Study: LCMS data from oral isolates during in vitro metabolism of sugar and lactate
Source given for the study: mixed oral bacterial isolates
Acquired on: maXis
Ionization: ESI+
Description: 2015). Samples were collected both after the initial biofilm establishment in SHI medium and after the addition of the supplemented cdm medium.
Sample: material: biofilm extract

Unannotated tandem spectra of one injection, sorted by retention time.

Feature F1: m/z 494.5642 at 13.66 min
25-100%: m/z 492.456; 494.565
5-25%: m/z 111.120; 140.144; 167.995; 242.193; 270.985; 294.126; 299.961; 326.072; 386.109; 423.314; 425.298; 439.280; 451.354; 454.220; 454.301; 454.407; 455.211; 455.329; 455.422; 456.217; 456.333; 457.231; 457.314; 491.452; 492.251; 492.388

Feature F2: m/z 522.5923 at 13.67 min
25-100%: m/z 522.595
5-25%: m/z 123.119; 150.126; 151.128; 184.981; 194.115; 216.140; 217.154; 235.131; 264.158; 270.274; 270.325; 271.237; 311.313; 315.246; 320.959; 330.195; 335.154; 362.347; 441.290; 443.138; 453.411; 454.963; 469.330; 479.335; 519.405; 519.477; 520.485

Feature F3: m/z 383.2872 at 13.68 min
25-100%: m/z 383.287
5-25%: m/z 109.969; 134.999; 155.102; 168.998; 266.999; 285.790; 294.977; 297.875; 314.887; 315.000; 329.732; 339.338; 360.235; 365.178; 381.292; 381.333
0-5%: m/z 151.147

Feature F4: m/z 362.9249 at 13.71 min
25-100%: m/z 158.964; 226.951; 284.295
5-25%: m/z 97.102; 150.126; 158.156; 162.046; 202.086; 228.221; 228.962; 229.094; 278.217; 282.740; 283.315; 285.094; 287.171; 323.195; 333.228; 337.178; 360.322; 361.173; 361.241
0-5%: m/z 285.332

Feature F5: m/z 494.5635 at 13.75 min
25-100%: m/z 494.566
5-25%: m/z 148.034; 242.285; 252.183; 270.314; 341.041; 453.314; 455.336; 457.329; 491.416; 492.374; 492.454; 492.551
0-5%: m/z 107.964; 128.143; 158.960; 243.278; 273.217; 285.810; 300.003; 320.008; 321.869; 340.340; 378.827; 454.332; 473.344; 489.799; 491.818

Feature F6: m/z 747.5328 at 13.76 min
25-100%: m/z 679.546; 680.552
5-25%: m/z 107.969; 135.006; 150.127; 184.077; 197.974; 200.948; 206.896; 216.923; 255.096; 261.129; 323.152; 327.197; 328.238; 330.155; 369.875; 379.280; 403.136; 431.208; 433.227; 662.833; 679.455; 679.637; 702.525; 709.426; 710.378; 744.506

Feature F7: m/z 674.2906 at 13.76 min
25-100%: m/z 210.093; 314.068; 672.631; 674.292
5-25%: m/z 135.002; 137.119; 150.128; 172.117; 226.041; 226.949; 250.123; 259.133; 260.201; 265.246; 266.976; 267.016; 282.098; 284.094; 316.069; 332.082; 384.086; 395.112; 468.103; 486.124; 560.490; 642.930; 671.445; 672.555

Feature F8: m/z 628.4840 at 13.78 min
25-100%: m/z 150.127; 560.499; 561.502
5-25%: m/z 135.104; 136.116; 151.128; 173.079; 196.116; 211.143; 216.916; 270.998; 309.182; 315.272; 321.151; 325.166; 329.241; 357.205; 404.355; 421.910; 452.978; 557.897; 558.217; 561.414; 562.508; 563.454; 585.470; 611.704; 626.560

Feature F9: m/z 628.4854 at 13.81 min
25-100%: m/z 150.127; 173.079; 560.500; 561.499
5-25%: m/z 134.018; 135.004; 136.114; 200.950; 201.953; 259.139; 270.976; 281.159; 309.171; 324.204; 325.219; 340.196; 345.208; 477.399; 514.458; 526.974; 535.598; 588.290; 588.450; 594.432; 611.448; 626.386; 626.422; 626.531

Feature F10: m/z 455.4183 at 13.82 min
25-100%: m/z 156.137; 199.181; 217.188; 455.422
5-25%: m/z 116.051; 137.130; 140.139; 145.104; 151.110; 155.963; 158.968; 167.987; 200.182; 218.920; 245.197; 254.077; 271.240; 282.278; 342.297; 388.953; 409.335; 412.290; 417.312; 452.404; 452.513; 453.324; 453.382; 453.524

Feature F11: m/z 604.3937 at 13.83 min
25-100%: m/z 150.128
5-25%: m/z 134.999; 135.102; 151.131; 152.132; 172.114; 173.080; 173.119; 601.440; 602.490; 602.547
0-5%: m/z 116.053; 136.111; 141.126; 175.066; 226.956; 228.182; 238.094; 242.279; 243.101; 265.961; 284.298; 310.313; 342.144; 561.388; 563.434; 601.625; 602.631

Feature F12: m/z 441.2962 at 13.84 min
25-100%: m/z 439.374; 441.298
5-25%: m/z 101.104; 123.116; 160.121; 167.993; 173.131; 193.151; 217.200; 221.231; 226.951; 259.174; 304.972; 312.181; 392.344; 401.021; 438.366
0-5%: m/z 149.134; 151.145; 164.041; 167.140; 178.169; 282.280; 356.329; 395.334; 398.359; 439.471; 439.517

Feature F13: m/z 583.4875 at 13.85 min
25-100%: m/z 583.488
5-25%: m/z 136.109; 149.128; 150.130; 158.963; 191.129; 243.944; 299.151; 301.006; 310.309; 311.014; 322.304; 332.190; 349.134; 353.151; 363.927; 381.132; 426.365; 448.934; 449.001; 477.396; 483.341; 513.400; 544.469; 580.367; 581.417; 581.563; 581.826

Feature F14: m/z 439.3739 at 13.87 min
25-100%: m/z 439.375
5-25%: m/z 437.362
0-5%: m/z 109.098; 116.053; 149.133; 156.135; 167.994; 169.985; 172.122; 177.012; 179.100; 198.217; 209.137; 226.951; 254.261; 270.235; 273.255; 301.095; 303.896; 372.167; 382.251; 395.326; 397.096; 405.352; 436.295; 436.480; 437.508; 437.729

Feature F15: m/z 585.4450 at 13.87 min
25-100%: m/z 150.127; 583.429; 583.491; 585.449
5-25%: m/z 118.056; 133.862; 136.109; 164.151; 189.139; 203.143; 243.946; 245.135; 265.979; 281.152; 282.279; 293.120; 301.303; 302.295; 311.928; 374.293; 381.141; 515.881; 538.516; 539.517; 541.449; 543.455; 548.260; 582.501

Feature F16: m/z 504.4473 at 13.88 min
25-100%: m/z 461.339; 462.341; 463.353; 463.390; 465.372; 501.274; 502.283; 502.345; 502.436; 504.450
5-25%: m/z 135.006; 150.129; 168.995; 172.122; 185.889; 199.185; 227.170; 283.267; 314.037; 367.902; 425.363; 456.343; 463.301; 464.361; 464.405; 493.748; 501.339; 501.535

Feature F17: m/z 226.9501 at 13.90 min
25-100%: m/z 97.102; 109.098; 142.128; 143.958; 149.128; 157.081; 157.099; 158.963; 166.153; 167.140; 169.124; 182.079; 183.089; 184.205; 208.171; 214.145; 225.147
5-25%: m/z 154.055; 156.897; 185.205; 225.195

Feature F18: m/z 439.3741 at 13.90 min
25-100%: m/z 439.373
5-25%: m/z 122.110; 167.991; 170.099; 172.120; 216.915; 241.163; 243.951; 273.220; 282.275; 285.238; 289.144; 301.911; 304.927; 325.963; 393.302; 401.331; 401.411; 403.347; 421.334; 437.234; 437.359; 437.412
0-5%: m/z 111.114; 227.182; 299.237; 420.258; 421.256

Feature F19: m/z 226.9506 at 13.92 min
25-100%: m/z 90.975; 111.078; 145.956; 156.997; 158.965; 162.051; 167.142; 168.080; 184.204; 185.102; 185.213; 199.118; 208.177; 210.129; 225.135
5-25%: m/z 183.085

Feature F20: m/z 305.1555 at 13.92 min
25-100%: m/z 305.155
5-25%: m/z 148.951; 150.126; 177.094; 212.228; 243.881; 303.081; 303.133; 303.188
0-5%: m/z 218.917; 289.137

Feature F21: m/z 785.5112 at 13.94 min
25-100%: m/z 150.127; 226.952; 243.937; 380.945; 719.858; 783.557; 785.515
5-25%: m/z 158.970; 200.951; 242.934; 265.953; 308.835; 312.958; 370.357; 411.869; 420.885; 459.388; 480.566; 498.882; 498.918; 506.284; 514.955; 519.154; 583.218; 583.884; 647.886; 742.373; 783.495

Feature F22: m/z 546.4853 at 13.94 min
25-100%: m/z 150.126; 546.489
5-25%: m/z 96.089; 136.110; 151.132; 164.151; 167.992; 188.035; 215.132; 216.916; 218.931; 243.943; 265.962; 284.214; 289.181; 344.903; 381.329; 410.859; 503.350; 503.416; 504.422; 505.389; 507.362; 508.573; 543.344; 543.465; 544.391; 544.487

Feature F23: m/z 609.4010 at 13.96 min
25-100%: m/z 150.127; 151.130; 497.279; 607.384; 609.403
5-25%: m/z 130.167; 134.995; 135.108; 136.115; 184.888; 200.951; 229.148; 229.191; 270.976; 323.193; 336.923; 422.307; 441.207; 466.544; 498.278; 500.293; 568.482; 588.460; 590.446; 606.316; 606.500; 606.679; 607.290

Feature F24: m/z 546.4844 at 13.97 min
25-100%: m/z 150.128; 546.490
5-25%: m/z 134.092; 134.997; 151.132; 216.913; 219.176; 232.180; 234.018; 271.978; 308.294; 342.218; 354.888; 369.190; 467.529; 477.287; 477.429; 479.343; 480.772; 491.346; 506.452; 507.360; 543.254; 543.368; 544.272; 544.402; 544.487; 544.571

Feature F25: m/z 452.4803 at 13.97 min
25-100%: m/z 452.482
5-25%: m/z 120.064; 135.002; 172.111; 181.947; 200.204; 228.234; 242.289; 250.152; 253.116; 256.266; 261.899; 289.194; 299.086; 312.330; 339.234; 341.218; 383.143; 408.009; 409.192; 414.272; 439.279; 449.372; 449.402; 450.235; 450.308; 450.355; 450.393

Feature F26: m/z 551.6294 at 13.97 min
25-100%: m/z 150.130; 298.345; 497.276; 508.540; 511.390; 513.408; 551.629
5-25%: m/z 134.092; 151.132; 155.082; 172.114; 207.025; 210.137; 218.915; 234.122; 254.279; 356.994; 430.217; 483.315; 494.558; 509.384; 510.579; 510.993; 512.400; 530.420; 548.442; 548.517; 549.516

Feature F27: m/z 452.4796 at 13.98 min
25-100%: m/z 452.483
5-25%: m/z 228.232; 256.262; 339.232; 450.396
0-5%: m/z 93.070; 102.090; 169.109; 177.015; 197.952; 214.259; 217.104; 239.172; 243.940; 258.278; 259.989; 261.126; 263.179; 271.975; 282.280; 311.173; 315.004; 340.211; 349.272; 407.327; 449.377; 450.245; 450.311

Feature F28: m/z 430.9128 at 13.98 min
25-100%: m/z 226.950
5-25%: m/z 139.112; 149.123; 150.129; 158.967; 167.995; 172.122; 195.059; 216.047; 227.954; 240.190; 250.007; 253.877; 266.918; 320.286; 345.895; 362.040; 362.927; 384.387; 385.351; 390.376; 402.265; 428.229; 428.296; 428.328; 428.424; 429.251; 429.318

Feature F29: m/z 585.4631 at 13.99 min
25-100%: m/z 150.126; 583.397; 585.463
5-25%: m/z 122.095; 132.988; 135.013; 136.119; 151.133; 172.122; 186.991; 226.951; 242.082; 243.934; 261.152; 280.896; 284.204; 284.906; 311.145; 344.180; 347.138; 373.185; 391.214; 425.146; 448.955; 450.842; 456.033; 567.561; 583.466

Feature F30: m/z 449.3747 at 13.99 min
25-100%: m/z 113.135; 158.964; 218.114; 226.950; 228.229; 243.945; 256.274; 262.160; 407.334; 410.324; 447.326; 447.362; 449.380
5-25%: m/z 102.089; 163.084; 163.153; 169.000; 174.083; 214.257; 282.282; 304.198; 339.225; 342.123; 345.226; 379.110; 383.256; 428.324; 432.279

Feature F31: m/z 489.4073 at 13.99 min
25-100%: m/z 135.005; 149.133; 206.098; 226.951; 261.139; 445.349; 449.376; 450.367; 451.349; 459.333; 486.426; 486.497; 487.352; 487.391; 487.436; 487.514
5-25%: m/z 167.992; 226.991; 255.093; 270.973; 284.211; 352.907; 372.225; 420.893; 422.363; 442.401; 450.338; 471.380

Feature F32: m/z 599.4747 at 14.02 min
25-100%: m/z 136.111; 150.127; 597.472; 599.473
5-25%: m/z 122.101; 151.135; 164.141; 169.137; 194.167; 205.076; 226.949; 283.272; 326.902; 329.172; 379.917; 405.305; 509.402; 510.409; 555.475; 556.460; 558.307; 560.387; 561.409; 561.452; 596.447; 596.521; 596.619; 597.319

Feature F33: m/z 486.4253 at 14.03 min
25-100%: m/z 445.340; 486.425
5-25%: m/z 150.129; 161.113; 167.995; 171.139; 172.113; 189.170; 226.953; 254.992; 268.944; 282.242; 282.274; 321.291; 403.344; 426.148; 439.360; 443.332; 444.327; 447.355; 447.434; 463.346; 483.372; 483.473; 483.587; 484.360; 484.390; 484.493

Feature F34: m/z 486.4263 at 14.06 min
25-100%: m/z 443.327; 445.342; 484.483; 486.425
5-25%: m/z 105.070; 167.991; 201.131; 216.917; 226.951; 240.962; 241.197; 257.221; 265.960; 333.923; 352.900; 383.361; 385.345; 441.421; 443.138; 444.333; 446.345; 447.343; 463.357; 465.371; 483.361; 483.483; 484.309; 484.387

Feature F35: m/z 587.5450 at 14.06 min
25-100%: m/z 150.127; 587.548
5-25%: m/z 107.962; 108.082; 130.155; 135.004; 135.105; 136.109; 216.921; 270.975; 285.225; 303.194; 394.895; 442.459; 448.984; 511.370; 569.450; 585.469
0-5%: m/z 132.991; 169.098; 227.951; 296.914; 325.963; 334.334; 453.309; 546.979; 550.849; 555.376

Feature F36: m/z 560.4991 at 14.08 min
25-100%: m/z 150.128; 560.503
5-25%: m/z 121.096; 134.094; 135.000; 143.085; 151.127; 158.960; 165.077; 185.977; 255.983; 261.226; 282.276; 286.220; 359.857; 455.336; 489.384; 491.416; 517.446; 517.475; 519.358; 522.344; 522.383; 523.384; 537.220; 557.455; 558.394; 558.493

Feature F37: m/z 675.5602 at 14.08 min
25-100%: m/z 150.127; 675.567
5-25%: m/z 135.002; 150.160; 151.135; 200.949; 201.162; 205.092; 217.103; 226.948; 227.960; 228.224; 283.261; 336.922; 345.129; 362.919; 366.260; 380.274; 406.947; 407.965; 482.536; 497.277; 498.289; 561.022; 671.582; 672.535; 673.518; 673.630

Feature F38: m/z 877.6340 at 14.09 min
25-100%: m/z 877.638
5-25%: m/z 135.002; 158.963; 172.116; 195.103; 226.949; 227.954; 270.979; 283.268; 297.168; 313.184; 362.278; 362.938; 364.896; 423.338; 441.919; 442.898; 469.333; 498.914; 551.349; 566.883; 603.887; 608.879; 629.447; 736.906; 779.315; 862.312; 863.551

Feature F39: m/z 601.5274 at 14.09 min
25-100%: m/z 136.112; 150.127; 599.478
5-25%: m/z 134.999; 137.121; 146.096; 151.130; 152.140; 165.144; 175.965; 223.148; 226.954; 236.059; 260.956; 264.197; 270.973; 302.101; 459.384; 463.192; 516.980; 556.450; 561.432; 564.421; 564.454; 579.480; 597.400; 598.423; 601.536

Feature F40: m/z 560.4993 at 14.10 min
25-100%: m/z 150.127; 560.500
5-25%: m/z 136.109; 151.131; 161.138; 162.033; 172.119; 200.950; 205.162; 231.207; 284.210; 309.322; 353.232; 479.450; 517.434; 523.396; 558.504
0-5%: m/z 135.003; 215.178; 250.889; 262.169; 308.293; 336.941; 359.159; 489.421; 517.356; 518.446; 521.965

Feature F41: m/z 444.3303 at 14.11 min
25-100%: m/z 401.021; 444.327
5-25%: m/z 96.990; 116.053; 134.999; 150.125; 158.964; 163.148; 167.184; 168.085; 172.114; 173.111; 175.061; 184.890; 197.000; 224.142; 226.945; 238.171; 243.940; 252.879; 255.264; 261.258; 317.226; 387.451; 399.241; 404.395; 421.175; 424.366

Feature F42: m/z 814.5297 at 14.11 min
25-100%: m/z 150.127
5-25%: m/z 132.984; 135.002; 135.108; 151.130; 184.075; 226.948; 263.156; 264.268; 270.975; 336.921; 367.162; 404.913; 430.903; 465.199; 474.122; 476.405; 481.221; 507.848; 549.878; 591.514; 628.543; 634.806; 635.468; 681.386; 747.892; 812.546; 814.528

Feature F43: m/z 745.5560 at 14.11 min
25-100%: m/z 150.126; 745.559
5-25%: m/z 135.001; 136.005; 136.109; 149.899; 151.130; 165.149; 185.067; 200.953; 217.102; 237.002; 270.976; 346.339; 347.173; 399.937; 424.379; 439.896; 443.913; 447.265; 472.908; 474.930; 479.224; 493.359; 539.021; 579.945; 719.864; 743.382

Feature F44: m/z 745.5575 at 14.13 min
25-100%: m/z 150.128; 743.529; 745.558
5-25%: m/z 107.975; 122.096; 151.133; 157.136; 173.078; 173.110; 200.950; 226.956; 266.970; 270.173; 270.981; 282.994; 317.102; 363.935; 384.859; 445.310; 463.334; 465.349; 474.939; 543.884; 610.946; 703.433; 714.114; 742.655; 743.214

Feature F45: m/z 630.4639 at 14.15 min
25-100%: m/z 150.127
5-25%: m/z 135.005; 136.110; 151.130; 168.122; 226.951; 227.221; 261.081; 297.142; 340.199; 341.203; 344.226; 359.212; 362.935; 563.465; 627.425; 628.438; 628.585; 628.683
0-5%: m/z 134.097; 294.925; 311.285; 311.295; 324.209; 428.258; 437.874; 590.416; 628.888

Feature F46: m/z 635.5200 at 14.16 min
25-100%: m/z 150.127; 226.950; 362.927; 633.458; 635.518
5-25%: m/z 135.104; 136.112; 151.131; 152.136; 158.961; 226.873; 239.959; 255.933; 289.106; 335.262; 345.236; 432.875; 466.204; 466.389; 467.305; 526.988; 593.433; 596.449; 597.469; 631.411; 632.404; 632.549; 633.550

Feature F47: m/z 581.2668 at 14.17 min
25-100%: m/z 116.054; 150.127; 172.116; 581.269
5-25%: m/z 114.127; 134.097; 151.132; 162.130; 172.958; 183.066; 202.160; 256.280; 267.962; 310.304; 513.330; 520.594; 525.280; 537.395; 539.422; 539.645; 541.439; 542.436; 578.552; 579.369; 579.480; 579.523; 579.564; 579.658

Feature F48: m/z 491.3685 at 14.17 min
25-100%: m/z 491.369
5-25%: m/z 132.986; 135.002; 167.991; 168.015; 206.101; 240.266; 242.283; 270.318; 270.974; 287.248; 488.420; 489.421
0-5%: m/z 207.107; 216.928; 243.284; 266.252; 271.322; 298.318; 310.306; 339.048; 460.382; 479.359; 488.340; 488.504; 489.295; 489.337; 489.523

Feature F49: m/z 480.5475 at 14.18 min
25-100%: m/z 310.310; 480.550
5-25%: m/z 107.964; 158.960; 175.056; 210.183; 216.924; 231.934; 240.267; 270.225; 311.302; 390.375; 419.335; 435.313; 435.348; 437.346; 439.130; 439.162; 464.251; 465.521; 477.374; 477.411; 478.222; 478.329; 478.380; 478.436; 478.491; 478.737

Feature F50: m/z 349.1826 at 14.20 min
25-100%: m/z 349.183
5-25%: m/z 123.079; 134.111; 149.128; 216.919; 265.966; 291.120; 299.248; 303.171; 335.099; 338.342; 346.176; 346.684; 347.225

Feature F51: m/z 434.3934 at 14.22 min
25-100%: m/z 167.994; 434.396
5-25%: m/z 123.110; 134.997; 136.112; 145.097; 168.989; 177.161; 226.942; 227.960; 229.193; 252.177; 252.873; 276.179; 291.110; 326.200; 365.223; 368.383; 390.366; 391.101; 391.372; 392.384; 392.419; 416.332; 431.113; 431.345; 431.357; 432.359
